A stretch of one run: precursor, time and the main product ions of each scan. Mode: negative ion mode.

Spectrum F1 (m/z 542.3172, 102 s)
- other peaks (0-10%): 119.9746 / 122.9794 / 199.1441 / 226.1205 / 248.0072 / 259.2323 / 283.2598 / 284.0930
- main peaks (10-100%): 152.9937 / 303.2260 / 324.0591 / 399.1367 / 439.1246 / 510.1850

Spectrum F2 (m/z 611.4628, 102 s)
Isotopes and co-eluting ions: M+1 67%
- main peaks (10-100%): 122.9809 / 124.9728 / 198.0252 / 231.0048 / 241.1766 / 254.9714 / 255.2317 / 289.1773 / 303.2235 / 491.2304 / 511.3411 / 513.1986 / 535.1725 / 568.1661

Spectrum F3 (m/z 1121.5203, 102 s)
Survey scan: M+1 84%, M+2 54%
- other peaks (0-10%): 535.2245 / 587.2189 / 611.4238
- main peaks (10-100%): 585.2114

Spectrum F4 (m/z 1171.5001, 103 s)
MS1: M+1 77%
- other peaks (0-10%): 509.1983
- main peaks (10-100%): 585.2114

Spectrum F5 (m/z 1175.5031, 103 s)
- other peaks (0-10%): 485.2065 / 511.2140 / 513.1922 / 557.1725 / 587.4028 / 588.2342 / 590.2058
- main peaks (10-100%): 585.2114 / 586.2045 / 587.1951 / 589.1991

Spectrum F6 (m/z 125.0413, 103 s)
- other peaks (0-10%): 42.0005 / 79.9585
- main peaks (10-100%): 81.9537

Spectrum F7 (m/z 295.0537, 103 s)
- other peaks (0-10%): 41.9987 / 61.9876 / 75.0062 / 108.0450 / 122.9761 / 138.0564
- main peaks (10-100%): 59.0147 / 79.9547 / 80.9644 / 106.9798 / 124.0068 / 144.0461 / 149.9822 / 187.0498

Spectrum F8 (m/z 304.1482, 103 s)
- other peaks (0-10%): 80.9657 / 124.0068
- main peaks (10-100%): 61.9887 / 277.1201

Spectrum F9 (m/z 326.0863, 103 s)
- other peaks (0-10%): 61.9887 / 63.9637 / 71.0140 / 79.9585 / 93.9695 / 106.9842 / 125.0324 / 133.9934
- main peaks (10-100%): 80.9644 / 122.9777 / 124.0068 / 226.0505 / 277.1224 / 308.0606

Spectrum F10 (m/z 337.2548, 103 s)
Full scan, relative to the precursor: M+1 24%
- other peaks (0-10%): 59.0147 / 124.0068 / 257.0713 / 275.2331 / 326.1898
- main peaks (10-100%): 122.9746 / 319.2249

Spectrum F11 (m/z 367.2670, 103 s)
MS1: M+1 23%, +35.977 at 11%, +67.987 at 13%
- main peaks (10-100%): 59.0125 / 79.0563 / 96.9779 / 122.9761 / 124.0052 / 124.9727 / 167.0681 / 181.1259 / 197.1124 / 241.1589 / 269.1887 / 317.2068 / 319.2274 / 337.2412

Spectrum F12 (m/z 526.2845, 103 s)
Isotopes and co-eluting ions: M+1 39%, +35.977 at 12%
- other peaks (0-10%): 59.0136 / 122.9746 / 152.9987 / 168.0067 / 225.0122 / 236.0166 / 242.0391 / 257.2312 / 329.2350 / 387.0721 / 402.1545
- main peaks (10-100%): 301.2126

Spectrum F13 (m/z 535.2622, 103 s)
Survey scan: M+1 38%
- other peaks (0-10%): 448.1906 / 462.1979 / 463.2046
- main peaks (10-100%): 476.2184 / 491.2392

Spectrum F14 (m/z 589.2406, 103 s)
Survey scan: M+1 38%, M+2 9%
- other peaks (0-10%): 486.2033 / 491.2392
- main peaks (10-100%): 485.1874 / 513.1917 / 545.2155

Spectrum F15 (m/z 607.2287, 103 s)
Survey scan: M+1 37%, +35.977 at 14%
- other peaks (0-10%): 153.9824 / 335.2210 / 481.2087 / 502.2610 / 503.1873 / 514.2045
- main peaks (10-100%): 122.9746 / 485.1906 / 486.2002 / 509.2041 / 513.1917 / 531.1678 / 545.2155 / 589.1985

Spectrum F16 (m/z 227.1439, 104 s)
- other peaks (0-10%): 58.0353 / 71.0164 / 81.9525 / 85.0562
- main peaks (10-100%): 41.9996 / 59.0168 / 61.9876 / 68.9964 / 79.9610 / 80.9682 / 83.0502 / 96.9641 / 112.0398 / 155.0795

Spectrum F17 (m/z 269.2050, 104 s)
- main peaks (10-100%): 79.9572 / 94.9803 / 122.9761

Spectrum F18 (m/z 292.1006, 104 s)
- other peaks (0-10%): 82.9618 / 89.0232 / 98.0270 / 110.0245 / 119.0466 / 126.0054 / 136.0001
- main peaks (10-100%): 61.9865 / 79.9598 / 80.9644 / 94.9803 / 106.9784 / 122.9761 / 124.0084

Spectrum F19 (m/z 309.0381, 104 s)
- main peaks (10-100%): 61.9876 / 79.9585 / 80.9644 / 96.9599 / 109.0376 / 119.9745 / 122.9808 / 124.0115 / 136.0919 / 144.9566 / 161.1009 / 179.1060 / 180.0777 / 217.0296

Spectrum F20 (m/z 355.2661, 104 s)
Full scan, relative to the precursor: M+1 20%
- other peaks (0-10%): 195.1424 / 237.1471
- main peaks (10-100%): 319.2249 / 337.2309

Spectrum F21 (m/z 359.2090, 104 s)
- main peaks (10-100%): 59.0125 / 61.9909 / 75.0086 / 79.9572 / 80.9632 / 116.9278 / 122.9746 / 201.1200 / 257.0149 / 316.1665 / 319.2299 / 332.0663 / 337.2309 / 344.1956

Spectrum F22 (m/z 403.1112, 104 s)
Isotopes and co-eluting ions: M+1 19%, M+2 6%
- other peaks (0-10%): 122.9808 / 257.0059 / 268.9996
- main peaks (10-100%): 96.9599

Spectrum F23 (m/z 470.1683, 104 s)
- other peaks (0-10%): 61.9876 / 79.9510 / 109.0435 / 123.9755 / 167.0881 / 212.9929 / 243.0305
- main peaks (10-100%): 96.9613 / 119.9760 / 122.9699 / 140.9878 / 188.9922 / 403.0879 / 438.0970

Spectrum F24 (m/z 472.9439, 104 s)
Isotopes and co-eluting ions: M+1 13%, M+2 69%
- main peaks (10-100%): 59.0179 / 78.9139 / 80.9644 / 96.9599 / 116.9218 / 122.9746 / 124.9711 / 140.9844 / 188.9883 / 276.8698 / 303.8891 / 333.8972 / 383.8331 / 399.8441

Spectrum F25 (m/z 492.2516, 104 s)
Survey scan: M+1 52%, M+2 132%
- main peaks (10-100%): 61.9854 / 79.9535 / 80.9632 / 96.9572 / 122.9730 / 124.0052 / 140.9778 / 220.0085 / 240.9996 / 346.0466 / 368.0925 / 448.1429 / 456.1932 / 473.2912

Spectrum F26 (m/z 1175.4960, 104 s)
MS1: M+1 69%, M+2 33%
- other peaks (0-10%): 492.2209 / 586.2108 / 587.2217 / 588.1960
- main peaks (10-100%): 585.2074 / 589.2019

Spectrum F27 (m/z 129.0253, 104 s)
- main peaks (10-100%): 41.0074 / 41.9996 / 43.0212 / 55.0232 / 57.0365 / 67.0193 / 71.0116 / 83.0540

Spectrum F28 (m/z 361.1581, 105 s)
- main peaks (10-100%): 79.9585 / 80.9682 / 113.0207 / 122.9730 / 124.0021 / 161.0456 / 189.0443 / 241.1544 / 251.1060 / 255.1102 / 267.1083 / 269.1863 / 301.0271 / 343.1196

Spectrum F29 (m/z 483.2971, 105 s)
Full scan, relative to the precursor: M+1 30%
- other peaks (0-10%): 122.9745 / 152.9969
- main peaks (10-100%): 255.2336

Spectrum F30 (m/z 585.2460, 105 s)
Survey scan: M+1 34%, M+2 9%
- main peaks (10-100%): 481.2024 / 509.1945 / 541.2227

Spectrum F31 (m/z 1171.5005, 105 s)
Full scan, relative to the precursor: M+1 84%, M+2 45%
- main peaks (10-100%): 481.1993 / 509.1945 / 541.2161 / 585.2106

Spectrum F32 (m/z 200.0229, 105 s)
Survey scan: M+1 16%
- other peaks (0-10%): 80.9669
- main peaks (10-100%): 79.9597

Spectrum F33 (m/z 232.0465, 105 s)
- other peaks (0-10%): 41.9987 / 96.0088 / 106.9783 / 109.0126 / 150.0545 / 188.0370
- main peaks (10-100%): 59.0125 / 79.9572 / 80.9657 / 82.0313 / 124.0365

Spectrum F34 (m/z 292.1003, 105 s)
- other peaks (0-10%): 71.0542 / 94.9803 / 96.9544 / 98.0242 / 106.9783 / 109.0141 / 136.0099 / 146.0652
- main peaks (10-100%): 59.0157 / 61.9898 / 79.9547 / 80.9619 / 122.9761 / 124.0052

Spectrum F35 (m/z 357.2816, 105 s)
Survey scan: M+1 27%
- main peaks (10-100%): 59.0147 / 79.9585 / 80.9619 / 107.0510 / 122.9776 / 134.0454 / 179.0326 / 199.1300 / 227.1632 / 229.1458 / 239.1574 / 271.2006 / 321.2366 / 339.2545

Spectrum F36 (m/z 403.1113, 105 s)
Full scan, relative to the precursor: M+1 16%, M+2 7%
- other peaks (0-10%): 243.0152 / 269.0042
- main peaks (10-100%): 96.9613 / 257.0036

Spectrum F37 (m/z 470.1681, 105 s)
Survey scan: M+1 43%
- other peaks (0-10%): 61.9909 / 106.9798 / 180.9273 / 207.9551
- main peaks (10-100%): 96.9627 / 122.9745 / 124.0115 / 140.9911 / 188.9921 / 218.0099 / 370.3282 / 403.0877 / 438.1175 / 470.1747

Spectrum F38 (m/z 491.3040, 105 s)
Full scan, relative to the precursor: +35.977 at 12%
- main peaks (10-100%): 61.9898 / 79.9698 / 89.0219 / 106.9769 / 116.9278 / 122.9761 / 124.0083 / 211.0366 / 217.0130 / 241.0017 / 253.0404 / 447.1378 / 461.2647 / 470.1473

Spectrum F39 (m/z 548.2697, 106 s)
- other peaks (0-10%): 61.9887 / 163.0420 / 172.0010
- main peaks (10-100%): 122.9792 / 337.2386 / 460.2632 / 475.2099 / 476.2520 / 486.2310 / 489.2228 / 491.2765 / 504.2501 / 520.2416 / 533.2360

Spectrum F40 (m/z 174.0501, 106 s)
- other peaks (0-10%): 45.9918 / 74.0284 / 106.9871 / 132.0194
- main peaks (10-100%): 41.9978 / 46.9979 / 61.9876 / 79.9572 / 102.0069 / 114.9381 / 129.0188 / 131.0379 / 137.9408 / 157.0140

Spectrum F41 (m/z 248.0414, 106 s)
- other peaks (0-10%): 61.9865 / 80.9657 / 106.9827 / 124.0037 / 176.9926 / 206.0223
- main peaks (10-100%): 79.9560 / 184.0006

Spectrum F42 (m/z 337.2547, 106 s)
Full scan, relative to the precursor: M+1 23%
- other peaks (0-10%): 59.0125 / 124.0052 / 248.0799
- main peaks (10-100%): 122.9745 / 319.2273

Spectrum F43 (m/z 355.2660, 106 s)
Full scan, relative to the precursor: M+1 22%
- main peaks (10-100%): 319.2248 / 337.2412

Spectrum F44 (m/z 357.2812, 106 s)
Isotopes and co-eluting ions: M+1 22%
- main peaks (10-100%): 59.0136 / 61.9854 / 79.9623 / 80.9682 / 96.9599 / 107.0540 / 121.0281 / 122.9730 / 134.0455 / 179.0345 / 195.1326 / 229.1437 / 319.2273 / 321.2341

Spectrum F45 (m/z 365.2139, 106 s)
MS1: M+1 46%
- other peaks (0-10%): 57.0354 / 61.9909 / 94.9789 / 106.0429 / 209.1139 / 247.1689 / 264.0921 / 269.2532 / 327.2210 / 338.1399 / 347.2632
- main peaks (10-100%): 59.0179 / 79.9572 / 122.9761

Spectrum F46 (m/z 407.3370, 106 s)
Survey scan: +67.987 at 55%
- other peaks (0-10%): 61.9887 / 72.9982 / 78.9139 / 80.9606 / 83.0130 / 95.0570 / 99.0187 / 106.9856
- main peaks (10-100%): 59.0114 / 122.9777 / 139.0356 / 183.1400 / 205.0311 / 389.2649

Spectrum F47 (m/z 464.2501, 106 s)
- other peaks (0-10%): 95.0515 / 140.9894 / 155.0865 / 167.0027 / 179.0345 / 200.0452 / 201.0742
- main peaks (10-100%): 61.9876 / 79.9572 / 122.9761 / 216.9840 / 257.1568 / 396.2162 / 428.2493

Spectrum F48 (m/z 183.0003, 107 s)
- main peaks (10-100%): 41.0056 / 41.9996 / 44.9994 / 59.0125 / 68.9975 / 71.0175 / 76.0295 / 79.9585 / 94.9816 / 95.9318 / 109.0391 / 118.9699 / 122.9792 / 139.9867

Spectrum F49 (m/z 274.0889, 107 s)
- other peaks (0-10%): 71.0152 / 83.9645 / 108.0450
- main peaks (10-100%): 41.9987 / 59.0125 / 61.9887 / 79.9560 / 80.9644 / 106.9754 / 123.0416 / 124.0084 / 179.0063 / 188.0370 / 217.0420

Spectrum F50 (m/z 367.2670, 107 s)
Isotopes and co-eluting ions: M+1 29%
- main peaks (10-100%): 59.0136 / 121.0961 / 122.9761 / 125.0606 / 140.9861 / 161.0956 / 181.1240 / 213.1138 / 235.1236 / 269.2002 / 283.2690 / 317.2093 / 322.0784 / 349.2327

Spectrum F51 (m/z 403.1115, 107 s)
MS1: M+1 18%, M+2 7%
- other peaks (0-10%): 122.9777
- main peaks (10-100%): 96.9599

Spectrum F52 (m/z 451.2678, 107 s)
- other peaks (0-10%): 79.9547 / 83.0489 / 96.9558 / 107.0510 / 120.9740 / 124.0005 / 282.1183 / 433.3127
- main peaks (10-100%): 122.9761 / 225.1555 / 255.2292 / 367.2706 / 390.1665 / 403.0878

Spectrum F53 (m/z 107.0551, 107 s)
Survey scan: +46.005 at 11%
- main peaks (10-100%): 45.9966 / 66.0062 / 77.0426 / 79.9610 / 92.0261 / 93.0359 / 95.0131 / 105.0381

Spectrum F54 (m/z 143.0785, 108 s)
- other peaks (0-10%): 59.0125 / 79.9547 / 80.9176
- main peaks (10-100%): 41.9978 / 81.9512 / 96.9738 / 124.9758

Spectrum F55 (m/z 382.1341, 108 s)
- other peaks (0-10%): 80.9657 / 83.0130 / 91.0165 / 121.0312 / 122.9761 / 126.0006 / 140.9877 / 151.0390 / 209.1159 / 322.1288
- main peaks (10-100%): 106.0414 / 107.0525 / 124.0083 / 179.0345

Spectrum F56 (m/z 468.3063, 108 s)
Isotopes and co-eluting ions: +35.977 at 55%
- main peaks (10-100%): 87.0546 / 98.0284 / 122.9745 / 124.0021 / 169.0958 / 179.0363 / 184.1054 / 195.1149 / 196.1507 / 283.1743 / 288.1288 / 369.1960 / 379.0765 / 392.2651

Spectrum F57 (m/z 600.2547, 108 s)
- main peaks (10-100%): 108.0070 / 122.9792 / 140.9811 / 303.2255 / 468.2813 / 480.2103 / 482.1956 / 496.2133 / 497.2156 / 523.2011 / 524.2013 / 525.2185 / 556.2301 / 568.1955

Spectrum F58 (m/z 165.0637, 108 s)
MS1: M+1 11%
- other peaks (0-10%): 41.0029 / 59.0147 / 74.0030
- main peaks (10-100%): 44.9994 / 72.9910 / 74.9916 / 77.0389 / 91.0554 / 101.0398 / 103.0556 / 117.0342 / 119.0511 / 147.0451 / 149.0062

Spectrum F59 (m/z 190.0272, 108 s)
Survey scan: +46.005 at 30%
- main peaks (10-100%): 79.9560 / 80.9644 / 82.0275 / 106.9798

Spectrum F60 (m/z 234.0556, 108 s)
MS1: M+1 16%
- other peaks (0-10%): 97.0167 / 98.0270 / 106.9798 / 121.9885 / 126.0527 / 197.9103 / 215.9089
- main peaks (10-100%): 79.9560 / 80.9619 / 124.0052

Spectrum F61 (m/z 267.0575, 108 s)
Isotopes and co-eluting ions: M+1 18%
- other peaks (0-10%): 59.0147
- main peaks (10-100%): 79.9560 / 89.0232 / 94.9789 / 122.9745 / 124.0052

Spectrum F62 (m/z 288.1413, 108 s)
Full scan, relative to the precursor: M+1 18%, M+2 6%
- other peaks (0-10%): 63.9603 / 79.9560 / 87.0559 / 122.9776 / 124.0068 / 125.0355 / 226.1582 / 235.0999 / 255.2336 / 261.1179
- main peaks (10-100%): 61.9865 / 224.1592

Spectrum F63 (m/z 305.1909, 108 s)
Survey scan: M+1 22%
- main peaks (10-100%): 59.0125 / 61.9854 / 78.9201 / 79.9547 / 80.9644 / 83.0489 / 85.0289 / 96.9613 / 122.9823 / 180.0287 / 206.0485 / 224.1655 / 243.1641 / 278.1269

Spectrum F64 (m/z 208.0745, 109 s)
- other peaks (0-10%): 59.0168 / 60.0153 / 61.9898 / 65.9982 / 124.0052 / 179.0289
- main peaks (10-100%): 79.9572 / 80.9632 / 81.9537 / 94.9816 / 106.9798 / 122.9761 / 136.0066 / 138.0019

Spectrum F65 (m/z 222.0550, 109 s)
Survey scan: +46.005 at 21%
- main peaks (10-100%): 59.0125 / 63.9626 / 64.9702 / 78.9838 / 79.9547 / 80.9644 / 91.9817 / 93.9981 / 94.9830 / 121.9916 / 124.0052 / 150.0252 / 163.0277 / 178.0562

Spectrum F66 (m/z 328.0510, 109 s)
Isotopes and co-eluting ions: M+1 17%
- other peaks (0-10%): 58.0299 / 59.0179 / 83.0130 / 96.9613 / 119.9729 / 122.9745 / 124.0052 / 124.9742 / 129.0172
- main peaks (10-100%): 79.9572 / 80.9632 / 93.9722 / 137.9854 / 138.9942

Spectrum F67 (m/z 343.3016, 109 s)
- other peaks (0-10%): 71.0471 / 80.9632 / 122.9808 / 124.0099 / 127.0502
- main peaks (10-100%): 59.0136 / 96.9613 / 103.0585 / 140.9878 / 143.0325 / 147.0452 / 165.0543 / 211.2061 / 283.2595

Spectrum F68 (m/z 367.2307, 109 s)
- other peaks (0-10%): 61.9887 / 79.9610 / 85.0289 / 107.0467
- main peaks (10-100%): 59.0158 / 71.0519 / 81.0352 / 83.0489 / 89.0232 / 99.0481 / 122.9745 / 143.0325 / 283.2666 / 317.2168

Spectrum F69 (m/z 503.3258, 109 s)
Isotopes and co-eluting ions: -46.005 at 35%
- other peaks (0-10%): 59.0147 / 61.9887 / 85.0276 / 124.0193
- main peaks (10-100%): 79.9585 / 122.9808 / 140.9828 / 167.0263 / 325.1779 / 356.9221 / 383.9129 / 401.2701 / 445.2530 / 485.1657

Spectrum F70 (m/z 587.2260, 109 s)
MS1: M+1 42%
- other peaks (0-10%): 484.1881
- main peaks (10-100%): 483.1836 / 511.1784 / 543.1992

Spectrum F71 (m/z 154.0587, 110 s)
- other peaks (0-10%): 79.9598 / 85.0056 / 93.9722
- main peaks (10-100%): 45.9947 / 80.9657

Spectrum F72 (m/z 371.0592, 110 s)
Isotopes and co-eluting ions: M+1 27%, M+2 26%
- main peaks (10-100%): 59.0114 / 61.9865 / 79.9598 / 80.9669 / 83.0169 / 122.9777 / 163.0061 / 164.0142 / 165.0182 / 177.0207 / 231.0302 / 257.0487 / 317.1968 / 343.0468

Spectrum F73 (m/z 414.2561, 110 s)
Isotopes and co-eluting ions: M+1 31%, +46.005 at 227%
- main peaks (10-100%): 61.9876 / 79.9547 / 80.9682 / 83.0105 / 96.9627 / 99.0047 / 119.9760 / 122.9745 / 129.0220 / 136.0394 / 137.0493 / 140.9878 / 162.9936 / 343.0520

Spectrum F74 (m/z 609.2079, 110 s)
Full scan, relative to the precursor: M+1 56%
- other peaks (0-10%): 96.9613 / 140.9828 / 179.0383 / 203.0318 / 219.0382 / 246.0500 / 290.1289 / 300.0892 / 552.2568 / 566.1407
- main peaks (10-100%): 122.9761 / 511.1753 / 533.1550 / 534.1646

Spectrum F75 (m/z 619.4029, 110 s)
- main peaks (10-100%): 109.0332 / 119.9483 / 123.0462 / 167.0354 / 179.0326 / 190.0136 / 311.0647 / 511.1816 / 515.1705 / 543.1796 / 575.2183 / 583.3289 / 609.1700 / 609.2775

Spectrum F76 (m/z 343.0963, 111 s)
- other peaks (0-10%): 79.9585 / 81.0353 / 96.9599 / 116.9309 / 119.0527 / 122.9792 / 124.0084 / 143.0292 / 201.0164
- main peaks (10-100%): 59.0125 / 147.0452 / 165.0544 / 283.2596 / 325.1805

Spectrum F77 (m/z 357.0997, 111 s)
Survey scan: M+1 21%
- other peaks (0-10%): 79.9585 / 91.0232 / 96.9613 / 109.0288 / 122.9730 / 147.0418 / 165.0544 / 199.1340 / 297.0418
- main peaks (10-100%): 59.0136 / 106.0429 / 107.0481 / 121.0327 / 179.0345

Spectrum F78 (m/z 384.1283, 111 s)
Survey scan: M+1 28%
- main peaks (10-100%): 61.9898 / 80.9632 / 108.0114 / 111.0543 / 112.9505 / 124.0099 / 136.0050 / 181.0692 / 193.0866 / 194.0720 / 206.0203 / 265.1117 / 275.1328 / 293.1407

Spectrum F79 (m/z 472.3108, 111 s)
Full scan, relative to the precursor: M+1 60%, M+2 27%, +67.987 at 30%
- main peaks (10-100%): 61.9876 / 79.9535 / 108.0085 / 119.9776 / 122.9699 / 124.0068 / 124.9727 / 130.0616 / 137.9953 / 150.0201 / 222.1565 / 243.1576 / 428.3249 / 442.2719

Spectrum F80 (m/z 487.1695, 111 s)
- other peaks (0-10%): 61.9898 / 94.9762 / 106.0415 / 121.0266 / 151.0408 / 167.0354 / 442.2690
- main peaks (10-100%): 107.0525 / 122.9792 / 179.0345 / 443.3099 / 472.2889

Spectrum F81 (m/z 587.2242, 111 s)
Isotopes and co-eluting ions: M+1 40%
- other peaks (0-10%): 484.1912
- main peaks (10-100%): 483.1775 / 511.1785 / 543.2026

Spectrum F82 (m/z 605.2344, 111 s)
- other peaks (0-10%): 122.9730 / 486.1971 / 512.1798 / 529.1746 / 543.2124 / 557.1752 / 561.2128
- main peaks (10-100%): 485.1936 / 513.1917 / 545.2089 / 589.2019

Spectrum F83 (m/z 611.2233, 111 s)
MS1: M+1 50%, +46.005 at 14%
- other peaks (0-10%): 96.9586 / 241.1698 / 276.0053 / 431.2178 / 487.1736
- main peaks (10-100%): 119.9406 / 122.9792 / 485.1844 / 507.1861 / 513.1853 / 535.1655 / 537.1830 / 549.2228 / 605.1843

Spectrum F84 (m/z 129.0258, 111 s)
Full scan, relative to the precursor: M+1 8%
- main peaks (10-100%): 41.0065 / 45.0013 / 55.0211 / 67.0193 / 71.0152

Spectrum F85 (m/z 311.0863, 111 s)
- other peaks (0-10%): 79.9598 / 219.0445
- main peaks (10-100%): 80.9657 / 106.9813 / 122.9746 / 124.0068 / 152.0026 / 183.0145

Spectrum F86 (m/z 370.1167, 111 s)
- other peaks (0-10%): 45.9918 / 122.0366 / 124.0099 / 136.0099 / 217.0379 / 246.0478 / 370.1174
- main peaks (10-100%): 61.9865 / 122.9730

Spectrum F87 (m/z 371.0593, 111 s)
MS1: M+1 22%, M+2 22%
- main peaks (10-100%): 59.0125 / 61.9876 / 80.9644 / 122.9730 / 165.0164 / 177.0207 / 205.0190 / 231.0302 / 241.0476 / 245.0085 / 257.0420 / 283.0183 / 285.0362 / 343.0546

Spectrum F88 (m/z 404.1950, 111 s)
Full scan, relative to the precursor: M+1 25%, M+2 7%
- other peaks (0-10%): 80.9644 / 165.0164 / 177.0188 / 207.0503 / 225.0059 / 239.0510 / 250.0760
- main peaks (10-100%): 79.9560 / 96.9572 / 97.9574 / 124.0052 / 178.0243 / 320.1168 / 386.1520

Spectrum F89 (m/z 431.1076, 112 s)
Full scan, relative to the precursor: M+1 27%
- other peaks (0-10%): 94.9830
- main peaks (10-100%): 79.9547 / 122.9746 / 404.1692

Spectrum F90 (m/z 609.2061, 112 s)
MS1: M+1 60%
- other peaks (0-10%): 79.9560 / 152.9918 / 353.1171 / 431.0603 / 483.1775
- main peaks (10-100%): 122.9777 / 179.0345 / 357.1558 / 505.1753 / 511.1721 / 533.1453 / 534.1451 / 565.2015 / 566.1575

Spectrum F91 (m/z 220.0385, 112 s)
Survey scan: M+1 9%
- other peaks (0-10%): 124.0085 / 150.0237
- main peaks (10-100%): 79.9573 / 80.9645

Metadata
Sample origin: Haliotis discus hannai
MS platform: ABI Sciex 5600 TripleTOF
Study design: Juvenile Pacific abalone were acclimated at 10 °C or 30 °C for 62 days, then exposed to acute 31 °C heat stress. Hepatopancreas metabolomes were compared before and after heat exposure to study metabolic adaptation to heat.
Preparation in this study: Hepatopancreas of three pooled abalones ground in liquid nitrogen, extracted with methanol:acetonitrile:water 2:2:1, dried and reconstituted; HILIC UHPLC (BEH Amide) on TripleTOF 6600, positive and negative mode.
Acclimation: 30 °C for 62 days
Treatment: 31 °C acute heat for 3 hours
Material: hepatopancreas
Method: negative ion mode, HILIC
Project: Metabolomics Adaptation of Juvenile Pacific Abalone Haliotis discus hannai to Heat Stress
